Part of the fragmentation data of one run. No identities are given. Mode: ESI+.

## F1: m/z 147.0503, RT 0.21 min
m/z|intensità
67.054|4
68.982|16
70.982|3
84.081|73
84.960|100
85.083|10
86.993|17
87.993|4
88.952|4
96.989|4
102.971|6
105.003|6
117.041|5
130.088|5

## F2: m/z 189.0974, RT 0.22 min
m/z|intensità
68.982|16
83.034|3
84.082|7
84.960|100
86.993|29
87.994|4
88.952|5
88.991|5
96.989|3
99.029|6
102.970|10
105.004|16
117.039|3
147.054|3

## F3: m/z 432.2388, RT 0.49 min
m/z|intensità
86.099|19
153.026|8
170.049|12
188.021|9
188.060|22
189.044|11
206.070|27
224.081|46
225.087|10
301.146|37
302.123|11
319.153|100
320.157|21
337.165|52

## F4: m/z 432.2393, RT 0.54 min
m/z|intensità
159.026|9
170.049|21
171.032|10
188.023|10
188.062|22
189.046|10
206.070|27
207.055|7
224.081|38
301.144|53
302.128|8
319.154|100
320.158|8
337.166|37

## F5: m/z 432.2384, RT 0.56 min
m/z|intensità
153.020|9
170.048|31
171.035|9
188.026|14
188.060|40
189.044|12
206.033|15
206.072|38
224.082|50
301.144|56
302.123|15
319.155|100
320.152|21
337.165|46

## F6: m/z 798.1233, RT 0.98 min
m/z|intensità
132.044|3
132.082|5
159.090|5
160.076|100
161.079|11
162.083|3
177.102|97
178.106|8
291.072|3
622.029|11

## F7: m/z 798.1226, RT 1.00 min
m/z|intensità
132.083|3
142.065|3
159.028|5
159.091|11
160.076|98
161.078|14
177.102|100
178.106|12
622.032|11

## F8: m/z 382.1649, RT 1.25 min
m/z|intensità
84.960|6
138.021|5
156.035|10
174.044|10
184.028|100
185.031|5
192.055|3
202.039|96
203.042|8
220.049|27
283.097|18
301.106|6

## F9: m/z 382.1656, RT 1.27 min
m/z|intensità
84.959|6
138.024|3
156.033|10
174.043|8
184.028|93
185.032|7
202.038|100
203.043|7
204.036|2
220.049|30
283.097|14
301.108|6

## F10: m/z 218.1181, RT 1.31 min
m/z|intensità
86.098|6
100.076|4
119.050|8
122.058|100
128.056|16
137.060|61
138.023|17
146.065|16
156.012|8
156.034|22
158.059|6
174.044|23
185.986|5
192.057|7

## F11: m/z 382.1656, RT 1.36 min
m/z|intensità
84.960|7
138.023|5
156.034|10
174.045|8
184.029|99
185.032|5
192.056|3
202.039|100
203.042|6
220.050|32
221.055|4
255.103|2
283.097|21
301.108|5

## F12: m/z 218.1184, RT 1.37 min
m/z|intensità
82.065|4
100.077|7
105.071|11
119.048|8
122.058|100
128.054|10
137.060|54
138.023|21
146.065|27
156.033|24
158.061|5
172.003|4
174.044|18
192.054|4

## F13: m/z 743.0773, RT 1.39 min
m/z|intensità
122.056|24
622.028|18
623.020|5
644.010|100
645.012|16
646.012|6

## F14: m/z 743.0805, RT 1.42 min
m/z|intensità
90.976|4
105.071|14
122.058|15
122.099|16
622.029|81
623.031|8
644.008|100
645.011|21

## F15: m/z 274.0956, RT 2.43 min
m/z|intensità
84.959|12
127.007|100
128.007|5
145.018|75
160.991|13
163.029|58
164.032|7
178.998|9
181.040|28

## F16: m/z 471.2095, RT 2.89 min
m/z|intensità
86.060|4
129.102|5
132.065|19
133.077|5
136.077|3
167.081|3
195.077|67
196.079|10
223.071|100
224.075|13
232.140|4
237.120|3
294.145|11
322.138|8

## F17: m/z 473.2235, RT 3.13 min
m/z|intensità
70.066|2
116.071|14
122.060|2
187.108|6
195.076|63
196.079|7
213.086|4
223.071|100
224.074|14
232.143|2
294.145|10
295.149|2
322.139|8

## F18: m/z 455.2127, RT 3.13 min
m/z|intensità
110.073|5
116.070|8
129.102|3
132.066|10
133.075|4
161.072|4
195.076|86
196.079|9
213.087|4
223.071|100
224.074|11
232.143|6
294.143|6
322.139|4

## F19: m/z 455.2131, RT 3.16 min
m/z|intensità
116.070|12
122.060|3
161.071|2
166.050|3
167.081|2
195.076|72
196.079|7
213.087|3
223.071|100
224.074|13
232.144|3
294.145|10
295.148|2
322.139|7

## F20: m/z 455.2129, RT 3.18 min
m/z|intensità
86.096|3
116.071|14
166.050|4
167.082|3
179.080|3
195.076|88
196.079|10
223.071|100
224.074|13
232.144|3
245.114|3
294.145|8
322.139|6
342.166|3

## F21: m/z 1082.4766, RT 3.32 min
m/z|intensità
233.129|9
234.134|4
261.123|5
690.314|8
787.373|4
818.396|8
822.370|15
823.366|6
919.410|4
920.430|4
950.443|24
951.436|11
952.445|3
1082.476|100

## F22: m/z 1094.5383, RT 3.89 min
m/z|intensità
290.134|22
488.221|19
587.287|19
605.297|18
670.325|32
688.332|62
706.347|19
769.390|42
787.400|100
788.404|43
789.400|14
805.410|58
806.417|17
1094.535|37

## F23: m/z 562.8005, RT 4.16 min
m/z|intensità
70.065|9
172.071|8
183.149|11
186.124|5
211.144|3
214.118|10
215.139|100
216.144|12
217.081|6
241.093|5
259.104|5
370.133|4
371.120|4
388.148|4

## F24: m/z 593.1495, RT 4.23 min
m/z|intensità
70.066|4
120.081|20
137.059|17
151.039|5
167.069|4
179.071|26
180.074|4
181.050|100
205.096|9
215.140|9
274.117|10
302.151|74
303.155|17
591.307|5

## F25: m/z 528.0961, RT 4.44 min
m/z|intensità
148.004|6
255.066|20
256.069|2
274.039|29
275.040|3
277.047|100
278.050|9
283.043|21
293.012|4
311.024|3
329.033|6
470.177|2

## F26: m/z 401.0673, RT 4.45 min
m/z|intensità
137.022|5
163.148|6
227.071|5
255.066|100
256.069|19
274.038|29
283.043|24
293.011|26
294.017|5
311.023|36
312.027|6
329.033|49
330.034|6
339.015|6

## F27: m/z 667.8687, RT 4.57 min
m/z|intensità
70.066|6
86.097|4
169.134|7
183.149|11
186.125|4
197.128|5
211.144|10
214.120|7
229.155|100
230.159|14
241.092|4
308.197|4
407.266|4
425.280|5

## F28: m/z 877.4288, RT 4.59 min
m/z|intensità
159.092|41
228.135|43
246.146|38
256.144|41
284.140|52
412.198|60
413.202|27
529.277|100
530.277|42
586.249|25
682.311|27
699.331|36
798.396|51
799.399|32

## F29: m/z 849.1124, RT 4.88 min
m/z|intensità
271.059|52
272.064|11
309.007|26
327.019|20
345.030|43
363.041|36
364.045|10
464.286|19
579.061|100
580.061|34
581.065|9
597.071|46
598.076|20
599.078|7

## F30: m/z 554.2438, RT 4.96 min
m/z|intensità
129.104|1
148.003|1
182.131|1
453.166|1
471.173|2
500.217|4
502.257|1
518.226|6
536.235|13
537.240|5
538.237|2
539.278|1
551.355|4
554.246|100

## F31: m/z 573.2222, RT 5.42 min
m/z|intensità
164.919|6
166.085|20
182.083|12
283.061|26
284.059|6
337.249|6
412.231|6
413.232|5
448.139|100
448.239|6
449.143|28
450.139|12
518.331|11
536.243|7

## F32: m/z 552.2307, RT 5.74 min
m/z|intensità
309.258|13
395.226|84
396.229|18
413.236|100
414.239|23
431.251|48
493.194|75
494.194|25
511.203|94
512.210|18
513.355|49
529.214|68
530.215|27
547.220|14

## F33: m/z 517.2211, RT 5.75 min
m/z|intensità
142.938|100
397.274|9
411.222|8
413.238|7
414.241|10
429.226|13
430.236|6
431.245|13
447.247|10
449.252|11
450.269|6
465.254|6
467.266|9
514.360|38

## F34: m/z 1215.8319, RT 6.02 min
m/z|intensità
805.532|3
819.509|2
820.513|3
821.521|6
822.532|2
823.540|100
824.544|51
825.547|14
826.548|3

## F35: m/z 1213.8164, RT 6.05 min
m/z|intensità
429.240|3
435.249|21
436.252|6
819.509|100
820.513|86
821.516|31
822.519|7
823.503|3
825.525|19
826.531|8
837.523|4
838.526|4
1210.786|4
1211.795|2

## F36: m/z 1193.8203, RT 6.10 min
m/z|intensità
413.268|100
414.271|22
415.273|3
431.277|4
803.541|13
804.552|5

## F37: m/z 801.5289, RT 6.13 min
m/z|intensità
411.251|100
412.255|29
413.265|24
414.269|6

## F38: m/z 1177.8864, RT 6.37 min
m/z|intensità
339.269|8
357.280|100
358.283|35
359.286|4
375.290|23
376.294|6
393.300|3
767.583|4
785.593|18
786.597|10
787.600|3

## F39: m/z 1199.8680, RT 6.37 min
m/z|intensità
413.268|2
415.283|100
416.286|26
417.290|4
433.294|13
434.297|3
807.575|18
808.578|9
809.582|3

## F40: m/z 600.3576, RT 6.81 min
m/z|intensità
497.361|3
498.366|2
559.331|33
560.335|12
577.341|100
578.341|37
579.341|7
595.348|41
596.356|15
597.354|4

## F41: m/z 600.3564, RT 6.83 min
m/z|intensità
114.971|3
329.196|4
498.368|10
541.326|4
559.329|30
560.334|12
561.343|6
577.274|5
577.342|100
578.346|37
579.344|7
595.350|42
596.346|8
597.359|7

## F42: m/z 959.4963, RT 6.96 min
m/z|intensità
169.052|4
959.496|100

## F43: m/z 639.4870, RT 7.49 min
m/z|intensità
321.210|22
322.216|4
339.221|100
340.225|19
345.241|3
357.232|100
358.235|22
359.237|5
375.241|44
376.246|12
639.487|32

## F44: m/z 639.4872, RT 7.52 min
m/z|intensità
321.211|21
322.214|6
339.221|90
340.225|15
341.220|3
345.240|4
357.165|3
357.232|100
358.235|21
359.235|3
361.229|2
375.243|48
376.248|6
639.490|36

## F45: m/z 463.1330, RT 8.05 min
m/z|intensità
207.033|23
223.065|38
224.064|12
225.042|100
226.045|21
227.038|8
281.049|39
282.048|11
283.028|11
283.051|9
285.007|12
299.062|69
300.062|22
355.069|11

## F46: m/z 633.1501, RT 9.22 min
m/z|intensità
223.065|8
224.065|2
225.044|4
227.036|3
269.001|3
285.009|3
287.009|2
299.066|4
301.060|3
355.071|5
356.069|7
357.068|11
358.066|3
633.150|100

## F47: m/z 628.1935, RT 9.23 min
m/z|intensità
73.047|11
223.063|55
225.044|16
266.998|17
281.051|16
285.010|28
299.064|37
341.018|14
355.070|100
356.070|37
357.069|28
359.033|10
371.102|19
429.089|9

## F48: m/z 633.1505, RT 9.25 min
m/z|intensità
223.063|4
225.060|5
268.003|7
268.999|6
283.049|9
287.009|6
299.059|4
300.070|8
301.059|7
355.071|10
356.070|8
357.069|8
372.102|4
633.151|100

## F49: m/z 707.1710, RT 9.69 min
m/z|intensità
223.062|6
225.047|3
285.012|3
286.010|3
299.075|3
301.058|3
343.013|3
355.073|7
356.074|5
357.067|7
359.027|3
371.103|3
431.081|3
707.169|100

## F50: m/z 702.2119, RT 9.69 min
m/z|intensità
167.055|13
223.064|38
224.067|12
225.042|14
281.051|31
285.009|31
299.064|46
341.017|25
355.070|100
356.073|37
359.027|35
360.032|14
371.100|22
429.090|23

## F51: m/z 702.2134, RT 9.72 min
m/z|intensità
223.064|48
225.043|19
281.052|21
285.012|31
299.062|46
300.062|17
341.015|27
355.071|100
356.071|38
357.071|20
359.030|54
371.102|30
372.101|19
429.091|15

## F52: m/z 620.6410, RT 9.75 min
m/z|intensità
269.937|5
289.944|6
331.953|9
351.962|8
393.971|22
395.966|5
413.979|12
415.976|12
455.988|24
475.995|19
477.990|37
540.006|100
541.012|10
558.018|35

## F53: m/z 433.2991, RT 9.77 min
m/z|intensità
164.986|39
179.002|100
180.006|22
180.981|31
194.996|69
195.996|24
197.013|52
198.990|25
210.991|30
213.007|68
214.986|23
229.001|65
267.090|20
433.295|21

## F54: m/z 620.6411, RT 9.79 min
m/z|intensità
289.943|6
331.954|13
351.962|9
393.971|24
413.975|12
415.973|12
455.989|16
457.984|5
475.992|22
477.989|39
540.006|100
541.011|14
558.018|30
559.019|5

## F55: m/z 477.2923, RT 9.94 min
m/z|intensità
82.943|4
91.055|6
147.115|11
155.020|6
171.014|6
253.042|100
254.049|14
271.054|13
307.106|10
309.105|74
310.107|13
365.167|41
366.171|4
383.176|6

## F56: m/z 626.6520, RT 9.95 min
m/z|intensità
190.901|6
289.951|3
415.967|5
477.993|5
478.995|4
479.997|3
540.006|4
541.009|11
542.010|5
559.019|8
622.027|11
623.031|100
624.033|79
625.032|7

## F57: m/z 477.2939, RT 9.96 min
m/z|intensità
91.056|11
137.008|7
147.117|11
153.004|5
171.015|6
251.047|6
253.043|100
254.048|23
307.111|5
309.106|63
310.108|6
365.168|29
383.186|6
461.262|5

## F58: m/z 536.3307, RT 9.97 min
m/z|intensità
253.042|35
271.053|8
281.296|22
282.280|100
283.282|16
299.305|17
300.311|6
309.107|45
310.106|10
327.116|7
365.167|60
366.172|24
421.228|9
499.277|16

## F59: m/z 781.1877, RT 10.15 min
m/z|intensità
223.065|6
224.067|5
225.063|7
285.013|7
299.062|13
300.067|5
301.059|7
355.071|24
356.069|16
357.070|18
359.027|8
372.098|7
431.087|10
781.187|100

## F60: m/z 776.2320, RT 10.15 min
m/z|intensità
223.063|29
225.043|10
267.002|11
281.052|20
285.009|18
299.062|39
341.018|15
355.070|100
356.070|32
357.070|17
359.028|24
371.102|27
429.088|27
430.090|13

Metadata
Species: Acinonyx jubatus
Instrument: maXis
Run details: method: C18 positive ESI maXis; health: healthy; material: feces
Study: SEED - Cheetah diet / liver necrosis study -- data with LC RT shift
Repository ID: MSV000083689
